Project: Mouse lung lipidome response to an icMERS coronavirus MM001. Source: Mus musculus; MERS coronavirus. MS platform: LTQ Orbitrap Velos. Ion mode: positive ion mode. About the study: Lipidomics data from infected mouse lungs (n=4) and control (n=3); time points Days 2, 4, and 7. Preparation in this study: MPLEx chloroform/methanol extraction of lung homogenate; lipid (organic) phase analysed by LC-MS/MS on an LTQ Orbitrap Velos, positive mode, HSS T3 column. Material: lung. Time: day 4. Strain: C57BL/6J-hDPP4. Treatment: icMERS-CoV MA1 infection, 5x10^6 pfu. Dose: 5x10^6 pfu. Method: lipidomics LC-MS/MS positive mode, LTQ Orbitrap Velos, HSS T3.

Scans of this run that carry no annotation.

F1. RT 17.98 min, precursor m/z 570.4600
mass/charge Intensity %
    104.107          17
    111.117           2
    117.091           3
    133.086          55
    177.112          17
    184.073         100
    221.138           3
    283.174           2
    327.200           3
    371.227          10
    552.343           4
    553.430           4

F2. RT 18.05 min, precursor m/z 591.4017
mass/charge Intensity %
     90.063           8
     97.002           5
     99.910           5
    121.065          28
    122.069          13
    131.072           7
    133.086         100
    134.089          21
    143.932           6
    149.095          15
    165.091          26
    177.112          20
    178.116           7
    184.072          13
    195.209           7
    210.119          11
    247.205          22
    248.209          24
    263.302           7
    281.862           6
    291.230          32
    292.235          56
    306.965           7
    320.126           6
    339.835           6
    359.218           6
    532.247          13

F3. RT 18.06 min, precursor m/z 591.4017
mass/charge Intensity %
    313.316           4
    489.513           3
    533.422          81
    573.597           8
    574.524         100
    582.686          11
    583.593           2

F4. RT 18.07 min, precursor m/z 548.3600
mass/charge Intensity %
    104.107          46
    105.110          14
    125.000           2
    184.073         100
    185.077          35
    186.077          22
    207.998           7
    341.304           6
    443.252           3
    461.263          14
    505.231           4
    530.349           9
    548.360          23

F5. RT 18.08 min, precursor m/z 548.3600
mass/charge Intensity %
    184.082          18
    185.127           6
    186.112           4
    443.354           6
    461.372           4
    528.456           3
    529.464          25
    530.472         100
    531.495          13

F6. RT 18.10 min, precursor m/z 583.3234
mass/charge Intensity %
    133.064           2
    177.074           2
    257.256           5
    265.232           2
    301.287           6
    341.366          28
    415.305           9
    495.474           4
    525.364           3
    538.276           2
    539.462           5
    564.364           3
    565.416         100
    566.425           5

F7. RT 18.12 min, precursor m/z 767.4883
mass/charge Intensity %
     90.019          41
    103.075          22
    116.083          16
    117.091          54
    131.070          33
    133.086         100
    147.080          18
    147.102          15
    161.096          18
    161.117          25
    175.096          22
    175.112          23
    177.112          28
    184.073          20
    205.122          16
    219.137          30
    247.205          39
    263.164          18
    266.196          20
    291.232          71
    296.207          22
    310.222          33
    354.248          19
    440.338          32
    484.363          28
    528.389          52
    616.441          70
    767.491          38

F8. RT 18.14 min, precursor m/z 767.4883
mass/charge Intensity %
    239.198          14
    252.273          15
    283.236          13
    296.290          53
    310.319          19
    340.319          41
    384.353          23
    427.418          19
    428.397          18
    440.433          55
    441.427          14
    471.485          38
    472.463          18
    484.458          47
    515.469          28
    528.528          63
    559.528          21
    572.537          21
    588.545          16
    616.541         100
    619.517          17
    632.592          20
    633.532          25
    660.614          23
    676.665          60
    704.558          22
    749.588          20
    750.604          42

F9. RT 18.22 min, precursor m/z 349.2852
mass/charge Intensity %
     85.104           4
    111.136           5
    121.144           3
    123.108           4
    133.076           4
    149.094           6
    151.177           5
    177.145           4
    179.226           4
    187.112           3
    191.191           8
    195.218           7
    205.236           3
    223.180           3
    233.177          11
    247.171          11
    251.301           3
    261.259           4
    279.277           3
    289.296           5
    291.277           8
    293.273           4
    303.321           7
    307.308           4
    313.355          11
    331.297         100
    332.246           9
    349.283          60

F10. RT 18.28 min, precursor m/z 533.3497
mass/charge Intensity %
     95.086          39
    104.107          62
    140.083          36
    145.157          39
    146.981         100
    151.146          37
    164.177          34
    184.071          39
    195.003          86
    208.902          32
    221.067          95
    265.764          38
    337.272          39
    338.238          34
    402.138          42
    421.177         100
    452.470          44
    474.869          95
    483.171          36
    486.427          32
    491.076          44
    515.332          72

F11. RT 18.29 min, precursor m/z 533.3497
mass/charge Intensity %
    195.064           4
    293.347           3
    362.839           4
    379.764           4
    418.167           4
    420.421           9
    421.417           4
    433.300           7
    456.494           4
    457.468           6
    473.555          10
    475.346          31
    476.886           5
    477.543          23
    487.551           6
    488.580          11
    489.658           4
    497.499           4
    498.452           5
    501.480           8
    503.565           5
    515.447         100
    516.520          19
    518.388           5
    520.855           3
    524.776          15
    525.471           5
    527.314           8

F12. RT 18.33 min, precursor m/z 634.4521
mass/charge Intensity %
    121.065          27
    125.000           4
    131.070           3
    133.086          50
    135.080           4
    147.080          14
    149.096           7
    163.111           4
    165.091          12
    177.112           6
    184.073         100
    209.116           4
    247.205          43
    273.220           3
    291.232          31

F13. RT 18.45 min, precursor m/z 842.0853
mass/charge Intensity %
    340.090          27
    440.116           2
    467.017           3
    468.149         100
    486.059           2
    823.812           5
    825.086          68

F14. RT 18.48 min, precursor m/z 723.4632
mass/charge Intensity %
     90.019          36
    103.075          20
    117.091          37
    131.070          25
    133.086         100
    147.080          16
    147.102          14
    161.096          19
    161.117          21
    165.091          15
    175.096          18
    175.112          22
    177.112          27
    184.073          51
    205.122          17
    219.137          29
    247.206          39
    249.149          13
    263.164          18
    266.196          14
    291.232          57
    296.206          14
    307.191          13
    310.222          26
    440.337          19
    484.363          37
    572.415          55
    723.465          34

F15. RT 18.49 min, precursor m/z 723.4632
mass/charge Intensity %
    239.146          14
    252.169          16
    283.228          13
    296.194          52
    310.240          16
    340.250          40
    384.308          25
    396.344          13
    427.387          21
    428.338          22
    440.387          43
    441.421          18
    471.422          33
    484.441          47
    515.348          33
    528.452          19
    544.474          14
    559.357          22
    572.488          81
    575.490          13
    589.546          20
    616.523          18
    632.524          46
    647.585          15
    660.459          20
    705.581         100
    706.577          88
    714.315          30

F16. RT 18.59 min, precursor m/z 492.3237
mass/charge Intensity %
    205.231           3
    325.251          23
    326.344           2
    351.379           5
    447.462           2
    449.413           2
    457.407           2
    474.446          14
    475.395         100
    476.006           5
    483.879           7
    484.485           3

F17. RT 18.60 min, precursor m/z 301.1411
mass/charge Intensity %
    137.130           6
    141.177          11
    149.158          16
    177.157           4
    179.156           3
    189.136          11
    199.221           3
    201.221          10
    203.248          10
    217.209          34
    225.226           4
    227.135           5
    229.289           4
    240.118          21
    241.213          11
    243.279          18
    245.227          18
    255.303           4
    259.098           3
    265.302           3
    266.334           3
    273.263           7
    283.348         100

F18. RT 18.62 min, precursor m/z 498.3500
mass/charge Intensity %
    104.107          59
    105.110          19
    106.111           2
    184.073         100
    185.077          38
    186.077          30
    315.280           3
    480.335          13
    498.345          30

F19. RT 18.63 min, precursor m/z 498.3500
mass/charge Intensity %
    104.109           7
    105.090           3
    184.110          20
    185.105           9
    186.126           7
    478.482           5
    479.529          14
    480.451         100

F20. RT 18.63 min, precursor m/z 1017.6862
mass/charge Intensity %
    104.107          20
    184.073         100
    478.329           5
    496.339          25
    522.354           6

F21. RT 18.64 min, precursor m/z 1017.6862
mass/charge Intensity %
    478.411          16
    496.405          99
    497.318           3
    504.450          13
    510.444           8
    521.611           3
    522.423         100
    523.042           4
    536.458           7
    624.910           3
    625.525          46
    679.440           8
    958.667           3
    999.776           2

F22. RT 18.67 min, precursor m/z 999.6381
mass/charge Intensity %
    104.107          33
    141.175           3
    184.073         100
    185.077           7
    266.810           3
    374.746           3
    400.338           4
    478.326           9
    492.194           3
    496.338          26
    504.345          48
    581.351           3
    662.825           3
    693.758           3
    821.501           3
    893.746           4
    920.039           2
    920.190           3
    940.579           5

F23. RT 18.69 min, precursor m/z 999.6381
mass/charge Intensity %
    459.269           5
    478.456           8
    496.371         100
    497.443           5
    504.456          79
    510.428          16
    573.472           5
    580.440          30
    581.490          44
    599.578          22
    604.661           6
    607.637          19
    633.619           5
    653.616          11
    799.875           5
    814.638           5
    837.802          11
    848.752          10
    860.929           5
    869.669          25
    911.597           7
    926.849          14
    940.740          65
    963.844           8
    967.696           8
    969.662           6
    981.843          33
    982.691           6

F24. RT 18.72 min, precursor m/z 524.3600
mass/charge Intensity %
    104.107           5
    111.117           2
    133.086           6
    184.073         100
    185.077          25
    186.077          17
    496.339           2
    506.351           2
    524.365           4

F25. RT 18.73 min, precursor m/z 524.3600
mass/charge Intensity %
    184.109          73
    185.073          25
    186.090          18
    478.441           4
    496.469           3
    504.455           3
    505.525           4
    506.505          92
    507.497         100
    515.804           2

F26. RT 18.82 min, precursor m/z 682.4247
mass/charge Intensity %
    104.107           3
    184.073         100
    185.078           2
    215.128           3
    255.231           4
    341.303           2
    497.390           2

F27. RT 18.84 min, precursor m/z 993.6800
mass/charge Intensity %
    104.107          82
    105.110          16
    184.073         100
    185.077          21
    186.077           7
    258.109           3
    478.328           8
    479.331          11
    480.334           7
    496.339          45
    497.342          67
    498.345          44

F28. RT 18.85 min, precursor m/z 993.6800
mass/charge Intensity %
    478.411          11
    479.431          16
    480.433          10
    496.445          68
    497.430         100
    498.399          61
    510.464           5
    511.445           8
    512.461           5
    599.525          21
    600.558          41
    601.523          38
    934.820           3

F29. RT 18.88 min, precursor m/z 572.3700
mass/charge Intensity %
    184.125          58
    184.910           2
    553.661           3
    554.537         100
    555.564          24

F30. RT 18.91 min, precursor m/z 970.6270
mass/charge Intensity %
    475.397          27
    494.036          12
    496.399          20
    497.402          22
    668.585          23
    675.576          16
    700.644          12
    708.557          18
    721.008          12
    732.652          21
    777.652          12
    778.612          16
    798.782          18
    828.555          26
    847.630          22
    871.705          21
    886.724          21
    906.930          12
    910.783          25
    917.722          14
    926.774          44
    927.660          14
    935.796          12
    941.158          13
    952.856         100
    953.783          22
    961.295          14
    966.080          31
